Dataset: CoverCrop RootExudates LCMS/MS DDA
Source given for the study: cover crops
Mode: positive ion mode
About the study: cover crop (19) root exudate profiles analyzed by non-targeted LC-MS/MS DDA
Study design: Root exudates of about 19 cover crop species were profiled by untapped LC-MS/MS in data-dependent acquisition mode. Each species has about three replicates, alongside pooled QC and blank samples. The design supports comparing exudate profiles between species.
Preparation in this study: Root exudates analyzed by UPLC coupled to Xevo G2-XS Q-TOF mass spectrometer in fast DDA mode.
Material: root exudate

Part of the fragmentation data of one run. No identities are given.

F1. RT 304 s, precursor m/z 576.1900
M/Z: 122.0685; 141.1433; 149.0221; 152.0553; 167.0426; 177.1149; 207.0633; 221.1637; 254.1270; 265.0642; 265.1174; 266.1041; 279.1364; 294.1055; 323.1770; 323.2097; 383.1759; 396.7993; 433.2804; 537.5587; 541.3629; 559.8578
Abund: 92; 45; 62; 46; 70; 52; 98; 49; 66; 44; 100; 52; 45; 54; 60; 48; 61; 47; 72; 54; 88; 56

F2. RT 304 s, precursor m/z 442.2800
M/Z: 121.0262; 142.1243; 143.1278; 149.0214; 160.9778; 160.9888; 182.1565; 204.9805; 207.0656; 211.0034; 219.0262; 229.0494; 237.0337; 269.0324; 269.0448; 293.0615; 352.2517; 367.0472; 370.2556; 424.3052; 425.1367; 442.2864
Abund: 4; 100; 9; 8; 6; 7; 23; 6; 9; 4; 10; 18; 6; 7; 11; 4; 9; 12; 5; 6; 5; 11

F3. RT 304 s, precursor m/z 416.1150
M/Z: 111.0438; 129.0526; 149.0246; 150.0225; 150.0325; 157.0496; 167.0331; 192.0664; 207.0659; 207.1516; 208.0629; 208.0764; 210.0775; 229.0492; 247.0595; 247.0708; 265.1085; 265.1210; 306.0601; 319.0872; 346.1946; 381.1381
Abund: 2; 1; 63; 4; 3; 8; 13; 1; 100; 2; 3; 10; 4; 2; 4; 4; 16; 3; 2; 2; 2; 1

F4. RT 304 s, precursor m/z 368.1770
M/Z: 109.0992; 112.1089; 112.1155; 135.0850; 139.0811; 148.0374; 149.0179; 149.0260; 159.0078; 170.0213; 171.0872; 171.1152; 202.0562; 204.9817; 204.9903; 207.0644; 229.0641; 277.0905; 286.1177; 287.1505; 311.1425; 351.1646
Abund: 40; 40; 86; 51; 54; 38; 51; 72; 41; 86; 47; 44; 56; 100; 84; 72; 39; 44; 49; 39; 44; 48

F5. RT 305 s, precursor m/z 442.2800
M/Z: 103.0203; 142.1232; 143.1270; 149.0240; 160.9773; 160.9853; 161.0985; 182.1542; 207.0735; 219.0243; 229.0445; 241.0814; 252.1595; 269.0420; 269.0553; 277.0675; 279.0780; 353.2539; 367.0388; 370.2724; 425.0952; 425.2354
Abund: 6; 100; 23; 9; 7; 10; 9; 69; 21; 16; 22; 11; 11; 26; 7; 11; 7; 8; 7; 19; 8; 10

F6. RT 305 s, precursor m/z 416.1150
M/Z: 87.0431; 87.0495; 89.0256; 129.0595; 135.0807; 139.0407; 149.0242; 150.0291; 157.0506; 157.0627; 167.0349; 168.0415; 175.0357; 207.0663; 208.0680; 247.0589; 247.0682; 265.0992; 265.1100; 266.1117; 358.1010; 381.1241
Abund: 2; 3; 3; 2; 2; 2; 75; 2; 8; 2; 11; 3; 2; 100; 7; 3; 5; 2; 7; 3; 2; 2

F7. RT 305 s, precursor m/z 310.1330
M/Z: 81.0703; 91.0574; 93.0627; 107.0881; 109.0685; 112.1241; 113.0644; 123.0984; 127.0584; 137.0976; 175.1115; 183.0433; 199.0426; 213.1169; 228.1034; 228.1358; 228.1449; 229.1068; 229.1396; 269.0838; 293.1635; 293.1783
Abund: 30; 24; 25; 35; 65; 40; 33; 25; 25; 24; 37; 24; 27; 31; 95; 100; 86; 38; 65; 24; 24; 48

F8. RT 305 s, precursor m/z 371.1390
M/Z: 119.0940; 135.0821; 136.0850; 137.0591; 139.0018; 157.0851; 157.0977; 162.0685; 218.0801; 233.0629; 233.1772; 255.0846; 256.0911; 258.0390; 259.1341; 261.1236; 270.0252; 289.1574; 304.0121; 305.0771; 313.1296; 343.2473
Abund: 4; 6; 6; 5; 7; 27; 6; 4; 5; 4; 7; 100; 5; 3; 3; 4; 4; 6; 4; 3; 4; 6

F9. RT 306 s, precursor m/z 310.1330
M/Z: 65.0430; 110.1046; 112.1103; 119.0859; 122.0984; 123.0856; 129.0459; 147.0474; 149.0279; 158.0662; 174.1377; 210.0793; 210.1509; 221.0974; 228.0975; 228.1155; 228.1426; 228.1510; 229.1072; 229.1482; 237.0649; 293.1854
Abund: 19; 26; 26; 42; 22; 66; 22; 26; 37; 20; 30; 19; 42; 22; 28; 42; 100; 36; 23; 20; 20; 30

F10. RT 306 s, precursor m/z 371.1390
M/Z: 99.0477; 109.1030; 112.1108; 135.0805; 139.0753; 144.0610; 149.0337; 157.0823; 194.1644; 196.1026; 228.0695; 229.0659; 254.9750; 255.0816; 255.0914; 256.0848; 256.1012; 257.2117; 265.0596; 265.1006; 284.1310; 289.1646
Abund: 12; 15; 17; 17; 13; 10; 11; 35; 11; 11; 13; 12; 10; 100; 70; 32; 15; 15; 10; 11; 15; 11

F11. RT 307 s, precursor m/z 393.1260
M/Z: 86.0990; 87.0436; 112.1135; 127.0833; 149.0236; 149.0345; 156.1027; 157.0521; 161.0804; 170.0809; 205.1339; 215.0673; 245.0435; 245.1636; 273.1005; 274.1523; 277.1446; 289.1027; 335.1067; 352.1942; 375.1805; 375.2825
Abund: 40; 40; 52; 26; 93; 31; 29; 25; 30; 90; 36; 30; 26; 38; 62; 30; 31; 30; 100; 30; 30; 35

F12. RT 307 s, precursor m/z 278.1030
M/Z: 105.0717; 119.0866; 120.0836; 128.0616; 133.1052; 135.0066; 136.0784; 147.0058; 147.0168; 148.0819; 149.0289; 161.9979; 163.0442; 171.0384; 171.0509; 173.0548; 175.1213; 201.0479; 221.1168; 232.2106; 255.0595; 260.1576
Abund: 2; 3; 3; 3; 2; 2; 2; 4; 3; 2; 2; 2; 3; 2; 2; 9; 3; 100; 5; 2; 2; 2
